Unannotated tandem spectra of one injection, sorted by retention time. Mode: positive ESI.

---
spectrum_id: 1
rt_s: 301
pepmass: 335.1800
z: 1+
MZ: [64.925, 95.981, 165.145, 190.160, 232.928, 266.920, 335.182]
intensity: [5, 6, 6, 6, 11, 6, 100]

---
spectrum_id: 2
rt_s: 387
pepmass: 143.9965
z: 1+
MZ: [56.965, 60.958, 60.987, 62.929, 70.013, 78.997, 79.018, 84.960, 88.023, 97.007, 101.949, 102.970, 103.956, 104.008, 115.965, 116.001, 116.972, 120.023, 120.965, 121.966, 122.019, 128.062, 134.013, 140.031]
intensity: [2, 2, 1, 14, 10, 2, 30, 98, 11, 8, 2, 15, 11, 3, 1, 2, 7, 11, 17, 100, 100, 2, 3, 2]

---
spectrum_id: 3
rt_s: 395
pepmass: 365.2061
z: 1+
MZ: [62.982, 172.047, 253.081, 347.196, 365.206]
intensity: [16, 3, 4, 11, 100]

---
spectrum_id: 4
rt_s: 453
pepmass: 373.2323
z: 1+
MZ: [52.007, 191.030, 304.969, 333.151, 373.232]
intensity: [2, 4, 3, 20, 100]

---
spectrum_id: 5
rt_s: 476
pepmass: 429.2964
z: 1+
MZ: [85.028, 86.032, 110.973, 208.836, 429.297]
intensity: [27, 7, 6, 6, 100]

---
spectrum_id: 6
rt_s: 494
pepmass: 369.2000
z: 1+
MZ: [90.977, 162.887, 301.211, 302.213]
intensity: [18, 3, 100, 5]

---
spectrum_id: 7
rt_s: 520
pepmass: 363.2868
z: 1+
MZ: [57.070, 90.977, 149.023, 251.125, 363.288]
intensity: [12, 22, 11, 7, 100]

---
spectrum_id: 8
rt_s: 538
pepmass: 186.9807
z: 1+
MZ: [83.086, 88.022, 116.106, 122.964]
intensity: [10, 100, 11, 9]

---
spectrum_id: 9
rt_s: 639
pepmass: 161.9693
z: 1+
MZ: [90.029]
intensity: [100]

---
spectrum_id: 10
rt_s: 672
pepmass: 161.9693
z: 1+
MZ: [111.087, 121.076, 150.031]
intensity: [100, 85, 91]

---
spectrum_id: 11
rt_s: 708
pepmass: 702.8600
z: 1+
MZ: [86.097, 90.977, 158.964, 184.073, 226.952, 294.938, 362.926, 430.909]
intensity: [4, 50, 55, 31, 100, 4, 11, 1]

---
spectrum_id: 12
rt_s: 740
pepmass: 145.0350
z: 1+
MZ: [62.929, 78.997, 84.960, 97.008, 103.956, 104.008, 118.967, 121.966, 122.019, 123.023, 126.955, 145.035]
intensity: [7, 2, 10, 5, 4, 3, 2, 43, 100, 1, 1, 3]

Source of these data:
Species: Mus musculus
Mass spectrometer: Q Exactive
Study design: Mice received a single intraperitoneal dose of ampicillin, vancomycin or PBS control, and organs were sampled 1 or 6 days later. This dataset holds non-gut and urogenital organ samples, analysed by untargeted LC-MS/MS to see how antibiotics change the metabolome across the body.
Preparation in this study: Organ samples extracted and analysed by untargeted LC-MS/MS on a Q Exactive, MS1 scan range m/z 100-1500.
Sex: female
Material: spleen
Title: ABX 3D Mouse Plates 22-28
